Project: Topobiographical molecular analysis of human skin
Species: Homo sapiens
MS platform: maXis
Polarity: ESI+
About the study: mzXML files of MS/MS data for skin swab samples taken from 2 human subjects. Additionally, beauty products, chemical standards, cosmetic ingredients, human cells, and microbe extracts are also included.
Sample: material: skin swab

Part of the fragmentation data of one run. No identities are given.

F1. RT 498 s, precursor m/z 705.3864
peak_list <- data.frame(mz = c(705.3806, 625.4296, 586.4383, 585.4316, 405.2957, 366.1385, 365.1388, 265.1038, 195.0604, 142.9370),
  abundance = c(100, 3, 12, 28, 5, 3, 9, 3, 3, 5))

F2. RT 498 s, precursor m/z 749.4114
peak_list <- data.frame(mz = c(749.4087, 743.0406, 648.4894, 631.4666, 630.4548, 629.4604, 299.2442, 269.2405, 239.0838, 173.1557),
  abundance = c(100, 4, 5, 5, 21, 29, 5, 4, 3, 6))

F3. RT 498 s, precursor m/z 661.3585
peak_list <- data.frame(mz = c(661.3521, 659.4645, 659.4237, 657.4812, 581.4664, 542.4072, 541.4031, 350.2554, 317.2369, 171.1228),
  abundance = c(100, 6, 8, 6, 6, 6, 10, 7, 5, 5))

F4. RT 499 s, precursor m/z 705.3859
peak_list <- data.frame(mz = c(705.3824, 625.4499, 587.4428, 586.4351, 585.4322, 541.3937, 366.1342, 365.1344, 361.2624, 239.0879),
  abundance = c(100, 6, 6, 13, 31, 6, 9, 20, 6, 8))

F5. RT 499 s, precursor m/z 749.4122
peak_list <- data.frame(mz = c(749.4079, 648.4745, 631.4633, 630.4603, 629.4579, 269.2438, 241.1985, 214.1535, 173.1537, 115.1108),
  abundance = c(100, 5, 4, 12, 30, 6, 4, 7, 4, 6))

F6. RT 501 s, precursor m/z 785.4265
peak_list <- data.frame(mz = c(692.4980, 691.4943, 687.5447, 686.5408, 445.2847, 444.2769, 443.2736, 419.3123, 366.1399, 365.1345),
  abundance = c(31, 76, 17, 22, 7, 16, 72, 7, 29, 100))

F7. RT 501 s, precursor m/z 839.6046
peak_list <- data.frame(mz = c(837.6716, 837.4565, 836.6742, 835.5959, 718.5129, 717.5073, 444.2774, 443.2743, 420.3157, 419.3116),
  abundance = c(10, 64, 7, 7, 14, 20, 21, 59, 25, 100))

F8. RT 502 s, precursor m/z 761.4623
peak_list <- data.frame(mz = c(758.5352, 686.5191, 597.4542, 445.3228, 444.2744, 443.3012, 420.3177, 419.3143, 366.1392, 365.1363),
  abundance = c(12, 18, 12, 12, 17, 19, 13, 53, 33, 100))

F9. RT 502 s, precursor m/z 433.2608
peak_list <- data.frame(mz = c(431.3135, 430.3601, 384.7993, 354.3019, 353.3562, 353.3024, 351.2587, 325.2762, 173.1157, 164.9931),
  abundance = c(8, 6, 6, 13, 5, 100, 6, 5, 5, 6))

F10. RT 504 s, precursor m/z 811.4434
peak_list <- data.frame(mz = c(809.6021, 471.2987, 470.2955, 469.2909, 383.3575, 367.1426, 366.1384, 365.1365, 241.2174, 101.0936),
  abundance = c(2, 6, 23, 72, 2, 4, 19, 100, 4, 2))

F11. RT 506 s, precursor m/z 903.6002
peak_list <- data.frame(mz = c(901.6019, 900.6128, 472.2953, 471.2997, 470.2932, 469.2903, 459.2988, 458.2954, 457.2918, 455.2429),
  abundance = c(3, 5, 4, 7, 37, 100, 4, 36, 81, 13))

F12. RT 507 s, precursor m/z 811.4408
peak_list <- data.frame(mz = c(809.5945, 471.3005, 470.2952, 469.2926, 367.1520, 367.1388, 366.1376, 365.1347, 243.0992, 221.0539),
  abundance = c(3, 4, 20, 65, 3, 3, 24, 100, 3, 3))

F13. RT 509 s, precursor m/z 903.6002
peak_list <- data.frame(mz = c(471.2869, 470.2951, 469.2929, 468.4409, 459.3103, 459.3015, 458.2947, 457.2918, 255.2333, 243.0906),
  abundance = c(4, 28, 100, 2, 4, 3, 32, 83, 3, 3))

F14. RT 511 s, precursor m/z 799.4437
peak_list <- data.frame(mz = c(640.5372, 481.3621, 458.2955, 457.2914, 385.0257, 367.1411, 366.1367, 365.1358, 343.2554, 183.1033),
  abundance = c(5, 4, 25, 81, 4, 11, 32, 100, 4, 4))

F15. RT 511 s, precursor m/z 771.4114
peak_list <- data.frame(mz = c(769.8425, 459.2979, 458.2950, 457.2925, 395.3111, 340.1117, 339.1060, 338.1105, 337.1035, 299.2695),
  abundance = c(5, 12, 41, 80, 11, 6, 9, 19, 100, 5))

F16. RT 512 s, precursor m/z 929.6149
peak_list <- data.frame(mz = c(927.6334, 925.7213, 498.3776, 497.3674, 497.3294, 496.3084, 495.3083, 477.3299, 458.2928, 457.2915),
  abundance = c(7, 9, 8, 7, 7, 45, 100, 7, 21, 50))

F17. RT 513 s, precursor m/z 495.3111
peak_list <- data.frame(mz = c(495.3077, 493.3222, 458.2925, 397.2635, 355.2560, 313.2504, 179.8328, 144.1144, 121.1055, 109.0660),
  abundance = c(100, 4, 3, 4, 4, 3, 3, 3, 3, 3))

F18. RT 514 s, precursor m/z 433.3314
peak_list <- data.frame(mz = c(433.3289, 431.1871, 277.2289, 270.2504, 269.2468, 255.2289, 197.1217, 150.0617, 149.0592, 105.0342),
  abundance = c(20, 3, 3, 9, 100, 7, 3, 5, 65, 20))

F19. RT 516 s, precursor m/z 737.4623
peak_list <- data.frame(mz = c(735.6096, 734.6248, 734.4957, 397.3162, 396.3159, 395.3120, 366.1371, 365.1350, 283.2608, 253.2205),
  abundance = c(4, 14, 4, 6, 11, 63, 19, 100, 4, 4))

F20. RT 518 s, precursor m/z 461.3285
peak_list <- data.frame(mz = c(296.2623, 295.2623, 281.2474, 235.0543, 203.1781, 163.0748, 150.0625, 149.0597, 109.1002, 105.0316),
  abundance = c(34, 72, 100, 20, 17, 51, 15, 67, 18, 17))

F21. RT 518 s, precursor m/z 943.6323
peak_list <- data.frame(mz = c(940.7645, 911.6523, 497.3139, 485.3118, 484.3098, 483.3082, 472.3313, 397.3328, 284.2679, 283.2603),
  abundance = c(4, 3, 3, 11, 42, 100, 4, 3, 3, 5))

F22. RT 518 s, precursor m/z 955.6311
peak_list <- data.frame(mz = c(500.2590, 499.2637, 497.3613, 496.3104, 495.3089, 485.3145, 484.3099, 483.3048, 397.3204, 255.2321),
  abundance = c(7, 21, 5, 36, 100, 5, 20, 57, 8, 12))

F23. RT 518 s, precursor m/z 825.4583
peak_list <- data.frame(mz = c(822.9980, 822.6913, 485.3120, 484.3073, 483.3077, 367.1456, 366.1390, 365.1367, 255.2300, 186.0615),
  abundance = c(4, 5, 5, 25, 45, 6, 25, 100, 9, 4))

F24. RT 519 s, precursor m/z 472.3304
peak_list <- data.frame(mz = c(470.3909, 469.3893, 414.3952, 393.3775, 392.3716, 377.3501, 376.3495, 375.3458, 151.0968, 133.0887),
  abundance = c(11, 19, 6, 5, 9, 8, 33, 100, 26, 9))

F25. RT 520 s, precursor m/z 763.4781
peak_list <- data.frame(mz = c(648.5591, 423.3358, 422.3325, 421.3295, 367.1387, 366.1375, 365.1363, 252.8154, 119.0878, 109.0993),
  abundance = c(5, 8, 37, 84, 5, 35, 100, 4, 4, 4))

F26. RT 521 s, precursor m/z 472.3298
peak_list <- data.frame(mz = c(469.3867, 392.3673, 377.3503, 376.3513, 375.3470, 333.2786, 281.2396, 177.0896, 151.0965, 133.0861),
  abundance = c(6, 6, 4, 19, 100, 4, 4, 4, 18, 5))

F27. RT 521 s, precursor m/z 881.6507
peak_list <- data.frame(mz = c(485.3174, 484.3087, 483.3070, 423.3373, 422.3299, 421.3288, 329.0999, 313.2576, 193.1582, 161.0935),
  abundance = c(8, 32, 77, 6, 24, 100, 4, 4, 4, 4))

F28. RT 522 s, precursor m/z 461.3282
peak_list <- data.frame(mz = c(311.2900, 296.2647, 295.2624, 282.2477, 281.2464, 211.0990, 163.0756, 150.0605, 149.0594, 105.0348),
  abundance = c(14, 30, 100, 22, 24, 15, 29, 20, 77, 48))

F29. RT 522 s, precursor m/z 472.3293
peak_list <- data.frame(mz = c(470.2898, 469.3886, 392.3611, 377.3593, 376.3467, 375.3459, 243.2087, 239.2403, 151.0944, 133.0853),
  abundance = c(6, 5, 7, 11, 29, 100, 7, 6, 32, 6))

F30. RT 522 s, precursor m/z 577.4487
peak_list <- data.frame(mz = c(577.4448, 571.9111, 571.4113, 569.9352, 569.4318, 568.9321, 227.2000, 173.1538, 117.0910, 115.1132),
  abundance = c(100, 17, 21, 12, 50, 46, 21, 29, 12, 13))

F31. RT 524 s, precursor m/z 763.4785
peak_list <- data.frame(mz = c(760.6345, 423.3363, 422.3316, 421.3276, 366.1386, 365.1354, 283.2691, 281.2439, 280.2367, 203.1556),
  abundance = c(5, 5, 19, 83, 19, 100, 3, 3, 3, 3))

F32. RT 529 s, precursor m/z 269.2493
peak_list <- data.frame(mz = c(269.2475, 267.1573, 247.2283, 243.2426, 224.0915, 184.8889, 159.8089, 137.1340, 123.1314, 97.1033),
  abundance = c(100, 15, 6, 7, 6, 5, 6, 5, 5, 9))

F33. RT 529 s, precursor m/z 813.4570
peak_list <- data.frame(mz = c(810.5847, 473.3134, 472.3103, 471.3072, 368.1404, 367.1380, 366.1397, 365.1360, 243.0977),
  abundance = c(2, 7, 18, 47, 2, 3, 23, 100, 2))

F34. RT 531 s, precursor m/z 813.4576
peak_list <- data.frame(mz = c(498.3251, 497.3263, 472.3109, 471.3077, 367.1365, 366.1373, 365.1365, 337.1021, 289.2375, 145.1201),
  abundance = c(7, 7, 34, 57, 8, 24, 100, 10, 14, 10))

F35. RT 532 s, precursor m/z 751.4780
peak_list <- data.frame(mz = c(749.6418, 748.6423, 731.5819, 411.3394, 410.3318, 409.3260, 367.1352, 366.1378, 365.1359, 337.1005),
  abundance = c(6, 11, 4, 8, 25, 85, 4, 27, 100, 5))

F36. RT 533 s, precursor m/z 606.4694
peak_list <- data.frame(mz = c(606.4651, 600.9269, 600.4319, 598.4583, 597.9538, 365.1313, 270.2187, 269.7174, 231.2025, 173.1515),
  abundance = c(100, 9, 13, 18, 37, 9, 8, 11, 7, 11))

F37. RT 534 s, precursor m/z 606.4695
peak_list <- data.frame(mz = c(606.4664, 600.9321, 600.4315, 598.9619, 598.4561, 597.9557, 298.7382, 231.1969, 173.1527, 115.1128),
  abundance = c(100, 5, 5, 9, 19, 21, 5, 6, 18, 9))

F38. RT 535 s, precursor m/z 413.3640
peak_list <- data.frame(mz = c(296.2630, 295.2626, 281.2505, 233.2220, 163.1331, 158.1243, 152.1533, 121.0998, 115.0539, 111.0456),
  abundance = c(25, 100, 7, 12, 12, 7, 8, 16, 7, 8))

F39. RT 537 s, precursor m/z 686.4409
peak_list <- data.frame(mz = c(686.4385, 684.5155, 683.5351, 668.4718, 666.4691, 665.4574, 440.2134, 385.1409, 329.0830, 281.2430),
  abundance = c(100, 4, 6, 5, 8, 9, 4, 4, 4, 3))

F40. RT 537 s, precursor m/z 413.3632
peak_list <- data.frame(mz = c(411.1675, 315.0764, 296.2666, 295.2621, 281.2554, 233.2299, 187.1699, 155.1555, 145.1204, 103.0564),
  abundance = c(7, 7, 15, 100, 8, 9, 7, 9, 8, 7))

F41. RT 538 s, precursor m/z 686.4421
peak_list <- data.frame(mz = c(686.4403, 684.5511, 684.2634, 683.5444, 683.5160, 682.9675, 666.4716, 665.4601, 441.2099, 261.7150),
  abundance = c(100, 4, 4, 5, 5, 6, 6, 11, 5, 4))

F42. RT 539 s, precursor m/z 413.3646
peak_list <- data.frame(mz = c(297.2672, 296.2681, 295.2627, 251.2330, 233.2237, 164.1362, 163.1358, 145.1203, 123.1182, 121.1003),
  abundance = c(12, 30, 100, 18, 12, 12, 12, 14, 10, 11))

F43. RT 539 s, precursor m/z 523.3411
peak_list <- data.frame(mz = c(523.3383, 507.4233, 293.0283, 283.1769, 268.2643, 235.2007, 186.0750, 171.1437, 119.0899, 95.0840),
  abundance = c(100, 8, 5, 9, 5, 8, 5, 6, 5, 5))

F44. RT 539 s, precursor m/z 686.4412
peak_list <- data.frame(mz = c(686.4393, 684.5445, 683.5388, 666.4572, 665.4560, 441.2068, 435.3414, 385.1386, 349.2607, 267.2264),
  abundance = c(100, 9, 14, 23, 15, 10, 9, 16, 9, 8))

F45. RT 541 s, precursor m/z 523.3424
peak_list <- data.frame(mz = c(523.3403, 521.4006, 507.4211, 485.3229, 441.3029, 296.2313, 284.2921, 283.1694, 163.0705, 131.0797),
  abundance = c(100, 5, 9, 7, 5, 4, 4, 4, 6, 4))

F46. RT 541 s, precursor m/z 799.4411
peak_list <- data.frame(mz = c(797.6202, 631.3481, 487.3260, 486.3272, 485.3248, 338.1124, 337.1042, 141.1127, 117.0869, 112.0874),
  abundance = c(26, 16, 27, 48, 100, 21, 79, 32, 13, 24))

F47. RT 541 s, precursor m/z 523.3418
peak_list <- data.frame(mz = c(523.3388, 521.4081, 508.4279, 507.4284, 336.2974, 322.2746, 286.2784, 283.1746, 281.2492, 219.2091),
  abundance = c(100, 2, 2, 11, 3, 3, 3, 3, 2, 2))

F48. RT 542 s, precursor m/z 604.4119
peak_list <- data.frame(mz = c(602.5310, 602.4431, 525.4509, 524.4501, 507.4269, 404.3071, 403.3149, 254.2213, 253.2173, 214.1505),
  abundance = c(36, 23, 43, 100, 65, 19, 23, 18, 99, 18))

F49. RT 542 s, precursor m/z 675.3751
peak_list <- data.frame(mz = c(675.3726, 663.4538, 555.4217, 495.2658, 439.1995, 383.1392, 365.1364, 337.1019, 283.2609, 281.2472),
  abundance = c(100, 44, 23, 14, 13, 24, 33, 14, 14, 26))

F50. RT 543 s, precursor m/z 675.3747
peak_list <- data.frame(mz = c(675.3723, 672.4841, 663.4528, 555.4229, 365.1367, 337.1054, 327.0764, 283.2619, 281.2454, 142.9370),
  abundance = c(100, 12, 17, 41, 27, 10, 12, 14, 9, 11))

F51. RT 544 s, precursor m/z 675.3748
peak_list <- data.frame(mz = c(675.3700, 663.4527, 556.4286, 555.4209, 383.1337, 365.1355, 337.1052, 283.2617, 279.2357, 265.0999),
  abundance = c(100, 10, 9, 16, 15, 23, 20, 9, 10, 8))

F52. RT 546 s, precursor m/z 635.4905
peak_list <- data.frame(mz = c(635.4896, 628.4824, 627.4753, 626.9755, 298.7402, 241.2150, 174.1553, 173.1532, 117.0895, 115.1123),
  abundance = c(100, 3, 9, 14, 3, 3, 3, 8, 4, 4))

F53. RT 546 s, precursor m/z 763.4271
peak_list <- data.frame(mz = c(763.4235, 660.4626, 645.4734, 644.4771, 643.4738, 365.1376, 309.1223, 283.2644, 255.2292, 195.0573),
  abundance = c(100, 3, 3, 19, 33, 6, 7, 7, 4, 4))

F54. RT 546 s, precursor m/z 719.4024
peak_list <- data.frame(mz = c(719.3984, 716.5192, 600.4585, 599.4476, 419.3092, 297.2746, 283.1116, 239.0900, 195.0597, 142.9372),
  abundance = c(100, 4, 11, 28, 4, 4, 5, 7, 4, 6))

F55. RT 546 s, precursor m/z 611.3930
peak_list <- data.frame(mz = c(611.3888, 609.5076, 608.4941, 491.2768, 441.0690, 421.3580, 297.2917, 291.1457, 283.2610, 107.0837),
  abundance = c(100, 14, 8, 6, 7, 6, 6, 6, 7, 7))

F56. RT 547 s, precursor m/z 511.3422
peak_list <- data.frame(mz = c(511.3401, 509.5562, 508.5440, 496.4750, 493.4433, 423.3408, 419.2751, 164.0803, 163.0758, 104.9973),
  abundance = c(100, 13, 21, 10, 7, 11, 6, 6, 6, 6))

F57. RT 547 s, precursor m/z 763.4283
peak_list <- data.frame(mz = c(763.4221, 662.4927, 661.4897, 644.4780, 643.4733, 424.3484, 423.3434, 366.1383, 365.1363, 283.2636),
  abundance = c(85, 6, 7, 7, 22, 22, 71, 22, 100, 10))

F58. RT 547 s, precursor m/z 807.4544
peak_list <- data.frame(mz = c(807.4517, 804.6568, 706.5233, 689.5151, 688.5007, 687.5037, 643.4771, 365.1331, 283.2641, 255.2352),
  abundance = c(100, 7, 7, 16, 21, 47, 6, 6, 8, 6))

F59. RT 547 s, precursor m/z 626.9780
peak_list <- data.frame(mz = c(626.9742, 625.4540, 623.5242, 385.8058, 330.2346, 298.7420, 269.7156, 231.1973, 226.9488, 173.1530),
  abundance = c(100, 18, 29, 21, 23, 28, 23, 22, 22, 38))

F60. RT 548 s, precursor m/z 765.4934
peak_list <- data.frame(mz = c(763.4200, 425.3447, 424.3453, 423.3446, 402.3608, 367.1410, 366.1408, 365.1354, 287.1425, 283.2595),
  abundance = c(22, 5, 27, 72, 4, 5, 21, 100, 3, 6))

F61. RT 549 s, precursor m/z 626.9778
peak_list <- data.frame(mz = c(626.9719, 624.5280, 623.5219, 298.7442, 281.2480, 269.7215, 231.1942, 214.1566, 173.1521, 115.1122),
  abundance = c(100, 30, 19, 18, 25, 37, 21, 18, 59, 20))

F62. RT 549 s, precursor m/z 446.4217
peak_list <- data.frame(mz = c(428.3859, 427.3832, 318.3211, 311.2906, 310.2821, 309.2784, 283.2620, 247.2597, 163.1286, 145.1221),
  abundance = c(7, 8, 4, 8, 39, 100, 5, 4, 6, 6))

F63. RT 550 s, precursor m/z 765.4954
peak_list <- data.frame(mz = c(763.4254, 644.4760, 643.4661, 449.3494, 424.3407, 423.3458, 366.1410, 365.1354, 337.0962, 284.2679),
  abundance = c(61, 17, 34, 22, 18, 45, 21, 100, 21, 20))

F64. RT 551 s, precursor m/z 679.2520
peak_list <- data.frame(mz = c(677.5183, 665.4489, 663.4530, 365.1349, 337.1031, 284.2668, 283.2624, 255.2339, 241.2118, 227.2017),
  abundance = c(46, 13, 20, 100, 86, 20, 48, 19, 18, 13))

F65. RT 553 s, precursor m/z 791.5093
peak_list <- data.frame(mz = c(789.5834, 451.3617, 450.3630, 449.3585, 367.1358, 366.1397, 365.1353, 281.2525, 267.2270, 121.0974),
  abundance = c(5, 7, 30, 81, 8, 23, 100, 6, 6, 7))

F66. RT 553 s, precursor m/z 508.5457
peak_list <- data.frame(mz = c(508.5440, 310.2805, 309.2754, 284.2914, 212.8970, 177.1153, 164.0737, 163.0756, 142.9386, 105.0336),
  abundance = c(100, 12, 48, 6, 6, 9, 8, 31, 6, 21))

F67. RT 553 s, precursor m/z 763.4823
peak_list <- data.frame(mz = c(761.4248, 760.5167, 451.3656, 450.3653, 449.3621, 423.3489, 338.1078, 337.1033, 283.2593, 281.2504),
  abundance = c(44, 11, 9, 47, 100, 11, 13, 47, 10, 11))

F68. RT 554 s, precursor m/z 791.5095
peak_list <- data.frame(mz = c(650.4236, 450.3651, 449.3615, 423.3069, 366.1401, 365.1328, 282.2549, 189.1772, 174.1586, 120.0901),
  abundance = c(8, 38, 80, 11, 24, 100, 9, 11, 9, 9))

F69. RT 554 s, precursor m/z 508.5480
peak_list <- data.frame(mz = c(508.5443, 506.4352, 505.4048, 492.4760, 465.3860, 309.2815, 285.2921, 284.2955, 257.2717, 228.2300),
  abundance = c(100, 5, 6, 7, 7, 9, 6, 15, 6, 7))

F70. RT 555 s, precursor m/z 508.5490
peak_list <- data.frame(mz = c(508.5455, 505.4314, 302.7262, 298.1698, 284.2958, 257.2607, 256.2639, 232.1277, 163.0736, 116.1089),
  abundance = c(100, 6, 6, 6, 9, 6, 17, 7, 6, 6))

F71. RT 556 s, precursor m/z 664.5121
peak_list <- data.frame(mz = c(664.5079, 662.5875, 662.4990, 661.5122, 656.5037, 656.0015, 269.2475, 268.2324, 173.1519, 117.0926),
  abundance = c(100, 12, 8, 16, 10, 10, 20, 7, 12, 13))

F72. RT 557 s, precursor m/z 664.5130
peak_list <- data.frame(mz = c(664.5087, 662.5921, 662.4998, 656.9924, 656.4903, 655.9966, 269.2463, 231.1928, 173.1528, 117.0901),
  abundance = c(100, 8, 6, 10, 9, 13, 12, 5, 9, 6))

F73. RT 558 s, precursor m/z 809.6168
peak_list <- data.frame(mz = c(809.6093, 807.6719, 806.6649, 500.3385, 499.3427, 337.1039, 284.2628, 283.2607, 281.2464, 173.1511),
  abundance = c(100, 28, 42, 35, 85, 71, 19, 37, 48, 23))

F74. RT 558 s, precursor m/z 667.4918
peak_list <- data.frame(mz = c(667.4894, 665.5115, 665.0116, 664.5089, 656.9910, 656.4978, 655.9973, 269.7221, 173.1546, 117.0911),
  abundance = c(74, 57, 88, 100, 8, 11, 13, 8, 12, 7))

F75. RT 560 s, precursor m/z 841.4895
peak_list <- data.frame(mz = c(839.6894, 838.6967, 525.3588, 501.3410, 500.3414, 499.3376, 367.1451, 366.1379, 365.1351, 269.2459),
  abundance = c(6, 10, 9, 6, 29, 91, 15, 40, 100, 8))

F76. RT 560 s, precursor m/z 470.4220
peak_list <- data.frame(mz = c(423.3686, 337.3115, 336.2959, 335.2926, 291.2661, 273.2576, 207.2086, 163.1334, 145.1215, 95.0839),
  abundance = c(6, 11, 22, 100, 29, 22, 9, 12, 11, 9))

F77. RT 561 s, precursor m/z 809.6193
peak_list <- data.frame(mz = c(809.6110, 807.6716, 806.6746, 499.3391, 337.1053, 283.2634, 282.2554, 281.2472, 173.1516, 115.1131),
  abundance = c(100, 21, 44, 57, 17, 28, 15, 45, 25, 18))

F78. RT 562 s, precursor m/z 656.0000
peak_list <- data.frame(mz = c(655.9989, 653.5297, 307.2599, 284.2624, 283.2651, 272.1926, 267.2341, 231.1918, 173.1525, 115.1123),
  abundance = c(100, 38, 18, 25, 46, 21, 21, 22, 38, 22))

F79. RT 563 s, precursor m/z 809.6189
peak_list <- data.frame(mz = c(809.6165, 807.6732, 806.6761, 499.3409, 284.2652, 283.2629, 282.2523, 281.2484, 173.1535, 117.0902),
  abundance = c(100, 32, 42, 14, 14, 32, 18, 35, 15, 10))

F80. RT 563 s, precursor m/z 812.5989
peak_list <- data.frame(mz = c(812.5925, 810.6192, 810.1176, 809.6775, 809.6116, 283.2625, 174.1552, 173.1524, 117.0931, 115.1113),
  abundance = c(54, 52, 100, 13, 67, 18, 8, 16, 9, 16))

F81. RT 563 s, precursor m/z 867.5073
peak_list <- data.frame(mz = c(527.3528, 526.3541, 525.3547, 367.1462, 366.1385, 365.1358, 347.3014, 272.2130, 227.1230, 207.1113),
  abundance = c(10, 43, 97, 8, 30, 100, 7, 7, 7, 7))

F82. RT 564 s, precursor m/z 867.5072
peak_list <- data.frame(mz = c(527.3568, 526.3524, 525.3561, 366.1390, 365.1336, 269.2492, 255.2330, 175.1414, 129.9892, 117.0886),
  abundance = c(14, 27, 100, 38, 61, 18, 10, 11, 10, 9))

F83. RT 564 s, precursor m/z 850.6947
peak_list <- data.frame(mz = c(850.6967, 848.6024, 846.6002, 283.2628, 282.2500, 281.2475, 219.2174, 213.1853, 121.1002, 111.0797),
  abundance = c(100, 7, 9, 17, 15, 27, 10, 10, 8, 10))

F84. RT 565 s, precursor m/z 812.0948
peak_list <- data.frame(mz = c(812.0905, 810.1128, 809.6116, 808.6793, 801.6052, 365.1306, 283.2632, 231.1961, 173.1547, 115.1120),
  abundance = c(88, 100, 96, 23, 9, 17, 24, 9, 16, 13))

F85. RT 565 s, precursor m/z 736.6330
peak_list <- data.frame(mz = c(736.6267, 734.6471, 734.5491, 733.6324, 733.5092, 537.3935, 295.2625, 283.2617, 256.2352, 255.2313),
  abundance = c(100, 11, 9, 5, 5, 7, 5, 6, 37, 94))

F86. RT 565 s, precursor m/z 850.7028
peak_list <- data.frame(mz = c(850.6945, 549.4859, 447.1192, 323.2961, 284.2635, 283.2603, 282.2488, 281.2455, 173.1315, 115.1157),
  abundance = c(100, 5, 5, 6, 8, 9, 12, 16, 5, 5))

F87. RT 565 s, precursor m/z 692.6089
peak_list <- data.frame(mz = c(692.6024, 691.0352, 690.5522, 689.5173, 421.3535, 309.2830, 296.1919, 255.2309, 233.1709, 231.1894),
  abundance = c(100, 9, 11, 11, 8, 10, 8, 73, 8, 9))

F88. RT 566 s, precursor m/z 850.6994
peak_list <- data.frame(mz = c(850.6934, 283.2570, 282.2414, 281.2477, 219.2096, 213.1794, 123.1150, 107.0836, 99.0417, 95.0850),
  abundance = c(100, 18, 10, 39, 9, 10, 8, 8, 8, 10))

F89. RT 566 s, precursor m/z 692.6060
peak_list <- data.frame(mz = c(692.5974, 690.4859, 689.2843, 675.5733, 309.2766, 307.1567, 298.7409, 283.2556, 256.2377, 255.2306),
  abundance = c(100, 10, 7, 11, 7, 6, 10, 7, 10, 66))

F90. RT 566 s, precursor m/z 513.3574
peak_list <- data.frame(mz = c(513.3522, 496.4153, 493.4678, 492.5508, 384.2340, 269.2029, 253.2200, 250.2566, 226.9548, 205.0957),
  abundance = c(100, 10, 8, 9, 9, 8, 8, 10, 8, 9))

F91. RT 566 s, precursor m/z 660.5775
peak_list <- data.frame(mz = c(660.5748, 658.6059, 657.9843, 657.4943, 526.3730, 423.3354, 270.2564, 269.2488, 267.2298, 225.1867),
  abundance = c(100, 18, 12, 11, 10, 11, 11, 25, 52, 12))

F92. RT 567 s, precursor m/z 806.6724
peak_list <- data.frame(mz = c(806.6721, 801.0992, 301.2163, 299.2398, 298.7385, 283.2612, 281.2466, 269.7198, 231.1962, 173.1527),
  abundance = c(100, 15, 11, 10, 14, 42, 33, 12, 17, 11))

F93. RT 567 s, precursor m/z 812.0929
peak_list <- data.frame(mz = c(812.0906, 810.1126, 809.6111, 808.6907, 365.1336, 283.2626, 281.2516, 173.1528, 117.0924, 115.1115),
  abundance = c(73, 67, 100, 13, 6, 27, 9, 21, 8, 9))

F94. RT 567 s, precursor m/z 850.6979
peak_list <- data.frame(mz = c(850.6947, 848.6736, 553.2308, 439.6626, 283.2640, 281.2483, 255.1857, 238.2276, 135.1263, 111.0818),
  abundance = c(100, 5, 5, 5, 32, 30, 5, 5, 6, 5))

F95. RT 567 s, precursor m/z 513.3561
peak_list <- data.frame(mz = c(513.3533, 267.2405, 266.2716, 264.2652, 260.9384, 226.9672, 221.1485, 183.1438, 173.1319, 125.1342),
  abundance = c(100, 7, 8, 10, 9, 9, 7, 7, 8, 7))

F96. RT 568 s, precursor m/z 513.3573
peak_list <- data.frame(mz = c(513.3544, 510.5535, 466.3835, 395.1976, 316.2561, 254.2197, 219.1718, 177.0986, 129.9871, 116.0864),
  abundance = c(100, 14, 8, 5, 6, 6, 6, 6, 5, 5))

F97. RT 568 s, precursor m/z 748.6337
peak_list <- data.frame(mz = c(748.6263, 746.6473, 746.5609, 745.5515, 281.2485, 269.2442, 253.2178, 177.0916, 157.1190, 141.1178),
  abundance = c(100, 10, 11, 10, 32, 11, 15, 8, 12, 8))

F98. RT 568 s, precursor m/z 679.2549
peak_list <- data.frame(mz = c(677.5229, 663.4434, 383.1446, 367.1449, 366.1400, 365.1366, 338.1112, 337.1042, 283.2613, 233.1782),
  abundance = c(10, 6, 10, 9, 23, 100, 16, 52, 13, 6))

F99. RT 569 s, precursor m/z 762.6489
peak_list <- data.frame(mz = c(762.6492, 758.5514, 337.1127, 283.2628, 281.2466, 207.0111, 179.1110, 169.0587, 117.0934, 107.0528),
  abundance = c(100, 9, 10, 37, 32, 8, 9, 9, 9, 9))

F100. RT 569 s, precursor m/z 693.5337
peak_list <- data.frame(mz = c(693.5283, 691.5333, 691.0317, 685.0091, 310.2781, 309.2778, 256.2341, 255.2316, 173.1542, 117.0928),
  abundance = c(100, 7, 6, 8, 5, 5, 18, 51, 8, 6))

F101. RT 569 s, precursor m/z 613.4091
peak_list <- data.frame(mz = c(613.4078, 611.4751, 470.8024, 417.3165, 307.2702, 284.2635, 283.2626, 267.2342, 237.2237, 133.0839),
  abundance = c(100, 15, 7, 10, 7, 8, 45, 26, 8, 8))

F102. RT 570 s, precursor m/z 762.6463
peak_list <- data.frame(mz = c(762.6448, 759.5013, 414.3910, 284.2664, 283.2565, 281.2464, 214.1756, 137.1342, 109.1013, 99.0449),
  abundance = c(100, 7, 7, 9, 28, 42, 7, 8, 11, 9))

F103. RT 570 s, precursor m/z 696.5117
peak_list <- data.frame(mz = c(696.5102, 694.5330, 694.0309, 693.6021, 693.5295, 685.0102, 256.2349, 255.2317, 173.1537, 117.0921),
  abundance = c(61, 39, 78, 12, 100, 8, 14, 19, 14, 16))

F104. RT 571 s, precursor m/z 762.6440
peak_list <- data.frame(mz = c(762.6434, 759.5178, 758.5691, 284.2688, 283.2625, 282.2538, 281.2473, 239.1971, 185.1513, 121.1012),
  abundance = c(100, 6, 6, 7, 25, 9, 32, 7, 7, 8))

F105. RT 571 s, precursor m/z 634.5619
peak_list <- data.frame(mz = c(634.5549, 632.5776, 363.2516, 283.2607, 256.2346, 255.2311, 227.2008, 219.2189, 163.0741, 141.1178),
  abundance = c(33, 17, 15, 46, 32, 100, 25, 15, 25, 18))

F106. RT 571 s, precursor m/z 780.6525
peak_list <- data.frame(mz = c(780.6558, 777.6580, 337.0945, 309.2764, 281.2472, 270.2446, 269.2422, 256.2338, 255.2315, 241.2200),
  abundance = c(100, 12, 11, 11, 17, 10, 17, 25, 72, 12))

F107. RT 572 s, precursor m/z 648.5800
peak_list <- data.frame(mz = c(648.5749, 646.9996, 646.4952, 644.5701, 338.1064, 337.1039, 309.2852, 297.2717, 256.2369, 255.2324),
  abundance = c(47, 11, 11, 8, 13, 100, 10, 8, 19, 80))

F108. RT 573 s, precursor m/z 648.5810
peak_list <- data.frame(mz = c(648.5753, 647.0079, 646.4872, 338.1054, 337.1051, 311.2968, 309.2787, 257.2367, 256.2340, 255.2325),
  abundance = c(79, 18, 11, 13, 100, 11, 51, 9, 18, 85))

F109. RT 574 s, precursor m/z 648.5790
peak_list <- data.frame(mz = c(648.5780, 647.0019, 646.5052, 338.1122, 337.1037, 309.2766, 307.2614, 256.2362, 255.2315, 107.0857),
  abundance = c(67, 15, 12, 18, 64, 19, 8, 20, 100, 8))

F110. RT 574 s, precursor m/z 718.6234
peak_list <- data.frame(mz = c(718.6139, 716.6010, 716.5271, 407.3002, 308.2706, 284.2671, 283.2621, 281.2471, 135.1217, 99.0429),
  abundance = c(100, 10, 10, 10, 10, 16, 27, 32, 10, 13))

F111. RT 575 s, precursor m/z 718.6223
peak_list <- data.frame(mz = c(718.6161, 716.5893, 716.5201, 374.3173, 307.2599, 283.2643, 282.2470, 281.2466, 139.1148, 121.1012),
  abundance = c(100, 11, 19, 11, 11, 42, 12, 44, 10, 15))

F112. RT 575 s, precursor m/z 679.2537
peak_list <- data.frame(mz = c(677.6021, 677.5184, 676.6115, 366.1389, 365.1346, 338.1142, 337.1038, 284.2654, 283.2620, 269.2475),
  abundance = c(9, 7, 9, 26, 100, 10, 77, 9, 14, 16))

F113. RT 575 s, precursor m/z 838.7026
peak_list <- data.frame(mz = c(838.6977, 836.7032, 835.7688, 835.7117, 834.7091, 453.3387, 270.2510, 269.2490, 228.2001, 227.1991),
  abundance = c(73, 16, 13, 21, 18, 12, 20, 100, 16, 17))

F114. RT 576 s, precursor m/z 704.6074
peak_list <- data.frame(mz = c(704.6044, 366.1407, 365.1341, 311.2841, 309.2757, 298.1288, 281.2523, 269.2466, 213.1807, 121.1017),
  abundance = c(91, 17, 100, 9, 12, 9, 14, 12, 9, 9))

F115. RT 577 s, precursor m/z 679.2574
peak_list <- data.frame(mz = c(677.5251, 663.4424, 367.1461, 366.1404, 365.1354, 338.1057, 337.1048, 283.2606, 281.2474, 117.0901),
  abundance = c(10, 6, 6, 18, 100, 10, 43, 12, 6, 7))

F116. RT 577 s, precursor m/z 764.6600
peak_list <- data.frame(mz = c(764.6604, 762.6430, 761.5347, 745.6363, 284.2625, 283.2636, 282.2534, 281.2476, 121.0971, 117.0912),
  abundance = c(56, 100, 6, 6, 18, 61, 7, 45, 6, 7))

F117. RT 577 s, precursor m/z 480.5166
peak_list <- data.frame(mz = c(480.5121, 327.2304, 278.9301, 267.1258, 239.1458, 225.0422, 217.0780, 166.0883, 141.1163, 102.0901),
  abundance = c(100, 7, 8, 7, 13, 11, 7, 7, 11, 7))

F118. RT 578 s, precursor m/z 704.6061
peak_list <- data.frame(mz = c(704.6044, 702.5602, 366.1423, 365.1372, 309.2745, 281.2474, 269.2446, 253.2194, 213.1802, 155.1059),
  abundance = c(100, 7, 20, 91, 12, 34, 15, 10, 7, 8))
